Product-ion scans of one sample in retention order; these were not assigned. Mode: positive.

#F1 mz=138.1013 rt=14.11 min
| m/z | rel. int. |
|---|---|
| 77.036 | 6 |
| 96.075 | 7 |
| 97.081 | 8 |
| 120.056 | 7 |
| 122.073 | 8 |
| 124.070 | 5 |
| 138.100 | 100 |

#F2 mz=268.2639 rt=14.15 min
| m/z | rel. int. |
|---|---|
| 83.086 | 16 |
| 90.976 | 9 |
| 120.056 | 13 |
| 123.116 | 7 |
| 142.120 | 7 |
| 184.867 | 7 |
| 186.099 | 4 |
| 186.139 | 6 |
| 200.858 | 7 |
| 224.236 | 7 |
| 226.236 | 18 |
| 266.743 | 6 |
| 268.266 | 100 |

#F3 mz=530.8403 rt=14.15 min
| m/z | rel. int. |
|---|---|
| 90.977 | 47 |
| 95.123 | 5 |
| 107.967 | 6 |
| 118.977 | 7 |
| 121.931 | 9 |
| 158.924 | 5 |
| 158.961 | 24 |
| 171.112 | 4 |
| 180.864 | 7 |
| 190.901 | 9 |
| 191.905 | 11 |
| 197.091 | 9 |
| 198.995 | 5 |
| 216.925 | 4 |
| 226.951 | 100 |
| 228.957 | 5 |
| 243.926 | 7 |
| 285.854 | 4 |
| 326.013 | 5 |
| 337.203 | 5 |
| 347.113 | 5 |
| 352.798 | 7 |
| 360.009 | 4 |
| 362.867 | 5 |
| 363.949 | 5 |
| 494.276 | 5 |
| 529.037 | 8 |
| 530.843 | 8 |

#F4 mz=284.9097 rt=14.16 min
| m/z | rel. int. |
|---|---|
| 80.948 | 12 |
| 82.946 | 5 |
| 90.976 | 6 |
| 116.972 | 22 |
| 117.036 | 10 |
| 148.913 | 8 |
| 157.000 | 9 |
| 158.965 | 12 |
| 170.031 | 6 |
| 185.889 | 7 |
| 210.885 | 10 |
| 215.903 | 5 |
| 216.923 | 100 |
| 217.931 | 15 |
| 218.918 | 7 |
| 228.896 | 5 |
| 233.895 | 3 |
| 237.112 | 5 |
| 239.094 | 5 |
| 256.882 | 11 |
| 261.891 | 5 |
| 263.885 | 3 |
| 279.905 | 40 |
| 281.042 | 7 |
| 283.022 | 4 |
| 283.134 | 14 |
| 283.157 | 11 |
| 283.281 | 19 |

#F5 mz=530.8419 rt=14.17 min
| m/z | rel. int. |
|---|---|
| 82.944 | 17 |
| 90.975 | 28 |
| 158.938 | 7 |
| 158.965 | 51 |
| 161.018 | 7 |
| 168.015 | 7 |
| 186.997 | 6 |
| 190.905 | 10 |
| 191.904 | 11 |
| 199.991 | 6 |
| 215.933 | 6 |
| 216.919 | 7 |
| 226.056 | 7 |
| 226.955 | 100 |
| 245.003 | 7 |
| 292.901 | 6 |
| 292.934 | 6 |
| 294.907 | 8 |
| 296.871 | 7 |
| 300.994 | 6 |
| 362.926 | 23 |
| 393.302 | 6 |
| 403.020 | 11 |
| 462.787 | 6 |
| 467.001 | 9 |
| 475.791 | 7 |
| 496.171 | 9 |
| 529.240 | 6 |

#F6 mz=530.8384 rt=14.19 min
| m/z | rel. int. |
|---|---|
| 90.976 | 30 |
| 107.967 | 15 |
| 158.966 | 44 |
| 190.903 | 6 |
| 191.903 | 14 |
| 202.908 | 7 |
| 221.006 | 7 |
| 226.950 | 100 |
| 227.945 | 8 |
| 268.998 | 6 |
| 285.171 | 6 |
| 291.990 | 6 |
| 295.185 | 6 |
| 296.862 | 8 |
| 301.897 | 7 |
| 307.835 | 6 |
| 326.915 | 6 |
| 342.761 | 6 |
| 362.927 | 12 |
| 389.753 | 6 |
| 392.947 | 6 |
| 394.014 | 6 |
| 402.811 | 7 |
| 405.912 | 6 |
| 416.833 | 8 |
| 426.798 | 7 |
| 437.794 | 6 |
| 461.005 | 6 |

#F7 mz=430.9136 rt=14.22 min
| m/z | rel. int. |
|---|---|
| 80.950 | 8 |
| 90.976 | 21 |
| 111.927 | 7 |
| 133.072 | 6 |
| 150.994 | 4 |
| 158.963 | 25 |
| 159.967 | 4 |
| 184.889 | 4 |
| 190.897 | 7 |
| 196.861 | 4 |
| 226.950 | 100 |
| 227.957 | 7 |
| 228.955 | 7 |
| 252.021 | 6 |
| 259.965 | 5 |
| 289.001 | 6 |
| 294.935 | 5 |
| 296.858 | 6 |
| 302.130 | 5 |
| 320.867 | 4 |
| 360.994 | 5 |
| 362.889 | 7 |
| 362.925 | 29 |
| 389.961 | 5 |
| 394.815 | 6 |
| 428.224 | 5 |
| 429.191 | 4 |
| 429.286 | 4 |

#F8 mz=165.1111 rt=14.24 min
| m/z | rel. int. |
|---|---|
| 80.948 | 17 |
| 83.061 | 16 |
| 119.956 | 7 |
| 123.085 | 8 |
| 124.046 | 7 |
| 124.086 | 20 |
| 125.067 | 11 |
| 126.127 | 9 |
| 145.952 | 8 |
| 148.082 | 14 |
| 149.059 | 11 |
| 165.110 | 100 |

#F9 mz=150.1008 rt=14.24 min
| m/z | rel. int. |
|---|---|
| 80.948 | 27 |
| 82.944 | 18 |
| 83.062 | 12 |
| 90.969 | 9 |
| 122.100 | 9 |
| 124.089 | 10 |
| 135.057 | 9 |
| 150.100 | 100 |

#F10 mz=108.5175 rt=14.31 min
| m/z | rel. int. |
|---|---|
| 107.952 | 100 |
| 107.969 | 69 |
| 108.089 | 86 |

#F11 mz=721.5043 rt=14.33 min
| m/z | rel. int. |
|---|---|
| 81.074 | 3 |
| 98.917 | 3 |
| 226.952 | 5 |
| 242.924 | 4 |
| 250.933 | 3 |
| 410.858 | 3 |
| 439.203 | 6 |
| 442.765 | 3 |
| 462.923 | 3 |
| 495.227 | 3 |
| 495.271 | 3 |
| 496.264 | 3 |
| 550.932 | 3 |
| 551.320 | 4 |
| 575.506 | 5 |
| 576.508 | 3 |
| 607.389 | 3 |
| 663.439 | 4 |
| 664.454 | 5 |
| 685.301 | 4 |
| 685.344 | 4 |
| 685.437 | 100 |
| 685.590 | 3 |
| 686.362 | 3 |
| 686.445 | 12 |
| 703.436 | 3 |
| 718.438 | 3 |
| 721.503 | 59 |

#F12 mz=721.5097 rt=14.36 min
| m/z | rel. int. |
|---|---|
| 128.956 | 5 |
| 148.999 | 8 |
| 155.022 | 6 |
| 158.961 | 18 |
| 170.029 | 6 |
| 216.898 | 5 |
| 216.924 | 14 |
| 218.922 | 10 |
| 226.947 | 17 |
| 240.970 | 7 |
| 243.940 | 10 |
| 294.947 | 6 |
| 313.293 | 5 |
| 316.849 | 6 |
| 379.917 | 6 |
| 442.732 | 8 |
| 450.802 | 6 |
| 489.971 | 7 |
| 491.294 | 6 |
| 502.861 | 6 |
| 552.287 | 5 |
| 598.496 | 8 |
| 636.970 | 7 |
| 663.456 | 9 |
| 676.867 | 6 |
| 685.432 | 100 |
| 686.441 | 15 |
| 721.511 | 88 |

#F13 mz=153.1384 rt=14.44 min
| m/z | rel. int. |
|---|---|
| 84.078 | 6 |
| 110.071 | 9 |
| 111.025 | 9 |
| 113.110 | 6 |
| 118.059 | 6 |
| 138.981 | 11 |
| 153.137 | 100 |

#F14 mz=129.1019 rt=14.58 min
| m/z | rel. int. |
|---|---|
| 85.040 | 18 |
| 86.097 | 14 |
| 87.092 | 18 |
| 112.087 | 8 |
| 129.100 | 100 |

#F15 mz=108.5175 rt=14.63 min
| m/z | rel. int. |
|---|---|
| 97.010 | 100 |
| 98.006 | 58 |
| 98.952 | 47 |
| 102.933 | 87 |
| 105.975 | 63 |
| 106.089 | 37 |

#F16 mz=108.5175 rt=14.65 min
| m/z | rel. int. |
|---|---|
| 87.006 | 28 |
| 88.005 | 20 |
| 90.900 | 8 |
| 96.011 | 34 |
| 97.009 | 35 |
| 98.014 | 100 |
| 100.010 | 7 |
| 101.014 | 5 |
| 105.027 | 7 |
| 106.016 | 16 |
| 106.964 | 5 |

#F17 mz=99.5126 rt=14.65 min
| m/z | rel. int. |
|---|---|
| 79.000 | 3 |
| 79.997 | 2 |
| 87.004 | 4 |
| 88.003 | 23 |
| 89.001 | 4 |
| 89.954 | 3 |
| 90.005 | 2 |
| 91.111 | 2 |
| 96.010 | 4 |
| 97.010 | 100 |
| 98.007 | 11 |

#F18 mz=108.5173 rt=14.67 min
| m/z | rel. int. |
|---|---|
| 85.004 | 6 |
| 86.032 | 9 |
| 87.003 | 68 |
| 91.890 | 9 |
| 95.011 | 11 |
| 96.010 | 61 |
| 97.008 | 6 |
| 98.014 | 100 |
| 100.027 | 5 |
| 101.008 | 6 |
| 104.034 | 5 |
| 105.014 | 9 |
| 105.076 | 8 |
| 106.013 | 17 |

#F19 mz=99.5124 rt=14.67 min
| m/z | rel. int. |
|---|---|
| 74.936 | 3 |
| 78.999 | 3 |
| 87.003 | 8 |
| 87.088 | 3 |
| 88.005 | 39 |
| 88.026 | 5 |
| 89.002 | 4 |
| 92.950 | 4 |
| 93.002 | 3 |
| 96.009 | 15 |
| 97.010 | 100 |
| 97.985 | 2 |
| 98.006 | 16 |

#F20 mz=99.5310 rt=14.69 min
| m/z | rel. int. |
|---|---|
| 80.956 | 4 |
| 87.005 | 46 |
| 88.005 | 35 |
| 90.005 | 6 |
| 96.009 | 35 |
| 96.979 | 5 |
| 97.010 | 100 |
| 97.028 | 23 |
| 98.007 | 14 |

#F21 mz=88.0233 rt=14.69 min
| m/z | rel. int. |
|---|---|
| 77.998 | 100 |
| 81.939 | 62 |
| 84.945 | 88 |
| 85.993 | 78 |
| 86.006 | 81 |

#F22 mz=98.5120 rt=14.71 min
| m/z | rel. int. |
|---|---|
| 83.997 | 5 |
| 86.007 | 5 |
| 86.983 | 3 |
| 87.004 | 100 |
| 87.100 | 3 |
| 88.005 | 14 |
| 88.020 | 6 |
| 90.945 | 4 |
| 95.014 | 3 |
| 95.027 | 3 |
| 96.009 | 76 |
| 97.009 | 42 |

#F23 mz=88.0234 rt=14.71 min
| m/z | rel. int. |
|---|---|
| 77.994 | 79 |
| 86.004 | 100 |
| 86.024 | 73 |

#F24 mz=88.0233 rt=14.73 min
| m/z | rel. int. |
|---|---|
| 77.002 | 59 |
| 77.998 | 43 |
| 86.008 | 100 |

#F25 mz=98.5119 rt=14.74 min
| m/z | rel. int. |
|---|---|
| 78.000 | 7 |
| 85.965 | 2 |
| 86.004 | 4 |
| 87.005 | 96 |
| 88.019 | 4 |
| 90.950 | 12 |
| 95.968 | 1 |
| 96.009 | 100 |
| 96.098 | 1 |
| 97.011 | 12 |

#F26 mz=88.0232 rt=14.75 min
| m/z | rel. int. |
|---|---|
| 77.999 | 78 |
| 82.999 | 30 |
| 85.905 | 24 |
| 85.954 | 20 |
| 86.008 | 100 |

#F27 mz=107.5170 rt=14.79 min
| m/z | rel. int. |
|---|---|
| 77.001 | 9 |
| 80.044 | 8 |
| 85.007 | 7 |
| 86.006 | 100 |
| 86.027 | 10 |
| 87.004 | 16 |
| 93.022 | 7 |
| 95.012 | 57 |
| 95.886 | 3 |
| 95.933 | 5 |
| 96.010 | 37 |
| 96.110 | 4 |
| 96.943 | 9 |
| 98.015 | 29 |
| 104.017 | 12 |
| 104.038 | 6 |
| 105.016 | 6 |

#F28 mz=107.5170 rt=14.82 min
| m/z | rel. int. |
|---|---|
| 78.997 | 26 |
| 83.950 | 8 |
| 86.002 | 34 |
| 87.007 | 10 |
| 88.952 | 22 |
| 95.011 | 100 |
| 96.013 | 15 |
| 98.014 | 21 |
| 99.011 | 15 |
| 104.019 | 10 |

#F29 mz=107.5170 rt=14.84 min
| m/z | rel. int. |
|---|---|
| 79.051 | 8 |
| 84.006 | 10 |
| 86.006 | 87 |
| 87.004 | 9 |
| 90.949 | 8 |
| 95.011 | 100 |
| 96.004 | 7 |
| 97.005 | 22 |
| 97.950 | 6 |
| 98.013 | 10 |
| 105.010 | 5 |

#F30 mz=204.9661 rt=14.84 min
| m/z | rel. int. |
|---|---|
| 105.933 | 11 |
| 113.962 | 10 |
| 114.970 | 25 |
| 127.056 | 14 |
| 146.962 | 14 |
| 151.011 | 19 |
| 160.019 | 29 |
| 163.006 | 13 |
| 163.938 | 10 |
| 165.982 | 15 |
| 171.008 | 10 |
| 171.042 | 11 |
| 172.020 | 32 |
| 175.042 | 9 |
| 176.973 | 14 |
| 177.015 | 15 |
| 179.906 | 11 |
| 181.950 | 13 |
| 182.938 | 10 |
| 186.956 | 15 |
| 188.047 | 10 |
| 188.932 | 14 |
| 192.039 | 100 |
| 193.041 | 19 |
| 195.988 | 13 |
| 197.899 | 10 |
| 200.031 | 14 |
| 204.964 | 58 |

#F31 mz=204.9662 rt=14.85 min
| m/z | rel. int. |
|---|---|
| 105.033 | 17 |
| 128.953 | 32 |
| 141.959 | 21 |
| 143.016 | 16 |
| 144.992 | 23 |
| 150.989 | 20 |
| 153.961 | 22 |
| 160.013 | 16 |
| 162.934 | 18 |
| 162.954 | 21 |
| 170.042 | 19 |
| 171.981 | 27 |
| 172.024 | 31 |
| 176.012 | 18 |
| 178.984 | 16 |
| 181.900 | 19 |
| 181.951 | 100 |
| 182.956 | 16 |
| 184.993 | 18 |
| 190.037 | 16 |
| 192.007 | 25 |
| 192.043 | 78 |
| 194.944 | 40 |
| 194.980 | 21 |
| 197.982 | 16 |
| 198.994 | 20 |
| 202.924 | 30 |
| 204.967 | 87 |

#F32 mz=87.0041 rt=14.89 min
| m/z | rel. int. |
|---|---|
| 78.000 | 48 |
| 87.004 | 100 |

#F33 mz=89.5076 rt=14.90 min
| m/z | rel. int. |
|---|---|
| 77.986 | 1 |
| 78.000 | 3 |
| 86.007 | 3 |
| 87.004 | 100 |
| 87.091 | 1 |
| 88.005 | 1 |

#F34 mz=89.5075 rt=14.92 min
| m/z | rel. int. |
|---|---|
| 78.000 | 5 |
| 86.005 | 5 |
| 86.969 | 1 |
| 87.004 | 100 |
| 88.005 | 3 |

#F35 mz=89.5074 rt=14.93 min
| m/z | rel. int. |
|---|---|
| 77.999 | 3 |
| 86.006 | 4 |
| 87.005 | 100 |
| 87.049 | 1 |
| 87.093 | 1 |

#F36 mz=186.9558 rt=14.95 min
| m/z | rel. int. |
|---|---|
| 84.935 | 10 |
| 90.949 | 13 |
| 96.090 | 13 |
| 98.986 | 14 |
| 105.933 | 13 |
| 113.961 | 9 |
| 116.965 | 13 |
| 117.980 | 25 |
| 118.940 | 44 |
| 119.949 | 18 |
| 125.986 | 11 |
| 128.950 | 16 |
| 129.966 | 21 |
| 132.960 | 15 |
| 132.974 | 12 |
| 136.954 | 68 |
| 141.959 | 20 |
| 153.956 | 32 |
| 159.968 | 28 |
| 161.928 | 10 |
| 161.944 | 14 |
| 161.970 | 19 |
| 163.942 | 58 |
| 164.942 | 21 |
| 167.036 | 10 |
| 179.957 | 10 |
| 181.948 | 100 |
| 184.967 | 10 |

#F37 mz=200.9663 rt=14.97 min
| m/z | rel. int. |
|---|---|
| 90.948 | 15 |
| 95.087 | 5 |
| 100.937 | 6 |
| 102.948 | 5 |
| 105.933 | 7 |
| 107.949 | 6 |
| 114.972 | 57 |
| 115.050 | 7 |
| 115.962 | 7 |
| 117.070 | 6 |
| 117.935 | 9 |
| 125.000 | 11 |
| 125.938 | 6 |
| 128.951 | 54 |
| 131.045 | 6 |
| 131.975 | 5 |
| 135.947 | 19 |
| 137.969 | 8 |
| 146.932 | 9 |
| 146.960 | 25 |
| 153.954 | 14 |
| 158.003 | 14 |
| 158.960 | 100 |
| 160.964 | 6 |
| 176.970 | 45 |
| 178.974 | 7 |
| 194.982 | 6 |
| 196.992 | 6 |

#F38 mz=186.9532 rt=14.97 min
| m/z | rel. int. |
|---|---|
| 74.955 | 14 |
| 90.948 | 33 |
| 107.951 | 23 |
| 114.971 | 33 |
| 116.972 | 20 |
| 117.980 | 29 |
| 118.940 | 44 |
| 119.953 | 15 |
| 119.969 | 9 |
| 126.960 | 11 |
| 128.927 | 12 |
| 128.950 | 31 |
| 129.964 | 8 |
| 131.974 | 8 |
| 135.962 | 11 |
| 136.955 | 46 |
| 141.961 | 8 |
| 143.997 | 11 |
| 145.932 | 28 |
| 146.960 | 39 |
| 153.953 | 13 |
| 161.957 | 13 |
| 163.940 | 70 |
| 164.962 | 8 |
| 167.961 | 9 |
| 178.962 | 11 |
| 179.953 | 15 |
| 181.951 | 100 |

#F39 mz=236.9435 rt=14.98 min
| m/z | rel. int. |
|---|---|
| 85.029 | 6 |
| 167.918 | 13 |
| 169.933 | 32 |
| 179.914 | 9 |
| 179.937 | 8 |
| 183.907 | 19 |
| 185.892 | 8 |
| 185.929 | 13 |
| 186.932 | 18 |
| 188.954 | 7 |
| 193.901 | 7 |
| 195.914 | 11 |
| 198.095 | 7 |
| 201.923 | 18 |
| 203.899 | 5 |
| 203.938 | 13 |
| 204.950 | 5 |
| 205.903 | 5 |
| 211.927 | 9 |
| 213.893 | 6 |
| 213.921 | 100 |
| 213.970 | 9 |
| 214.882 | 5 |
| 214.917 | 6 |
| 214.942 | 13 |
| 224.951 | 10 |
| 227.943 | 9 |
| 231.933 | 68 |

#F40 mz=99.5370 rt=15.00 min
| m/z | rel. int. |
|---|---|
| 74.936 | 2 |
| 77.999 | 13 |
| 85.987 | 1 |
| 86.006 | 7 |
| 87.004 | 100 |
| 88.004 | 5 |
| 88.023 | 4 |
| 88.952 | 1 |
| 90.948 | 11 |
| 95.013 | 7 |
| 96.010 | 77 |
| 96.099 | 2 |
| 97.010 | 7 |
| 97.030 | 1 |
| 97.966 | 1 |
| 98.007 | 4 |

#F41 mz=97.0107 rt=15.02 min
| m/z | rel. int. |
|---|---|
| 74.940 | 5 |
| 77.005 | 3 |
| 78.000 | 7 |
| 80.915 | 5 |
| 83.934 | 2 |
| 85.918 | 4 |
| 86.008 | 14 |
| 87.005 | 100 |
| 90.949 | 23 |
| 97.008 | 14 |

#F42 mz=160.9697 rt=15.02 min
| m/z | rel. int. |
|---|---|
| 74.954 | 8 |
| 76.949 | 7 |
| 90.949 | 76 |
| 92.951 | 9 |
| 96.957 | 8 |
| 96.973 | 7 |
| 97.970 | 68 |
| 98.972 | 9 |
| 99.945 | 8 |
| 101.949 | 10 |
| 105.932 | 10 |
| 108.952 | 19 |
| 113.965 | 100 |
| 114.972 | 56 |
| 115.975 | 23 |
| 117.937 | 13 |
| 124.968 | 8 |
| 125.977 | 8 |
| 127.986 | 8 |
| 128.949 | 46 |
| 131.973 | 25 |
| 135.947 | 62 |
| 141.958 | 20 |
| 146.957 | 61 |
| 148.965 | 8 |
| 150.957 | 9 |
| 153.955 | 83 |
| 154.955 | 9 |

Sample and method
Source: Citrus sinensis
Acquired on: maXis 4G
Preparation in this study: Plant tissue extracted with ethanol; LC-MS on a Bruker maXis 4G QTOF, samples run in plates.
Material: Budwood
Genotype: rootstock: Sour Orange
Health: Sick
Strain: Parson Brown
Hlb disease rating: 3
Title: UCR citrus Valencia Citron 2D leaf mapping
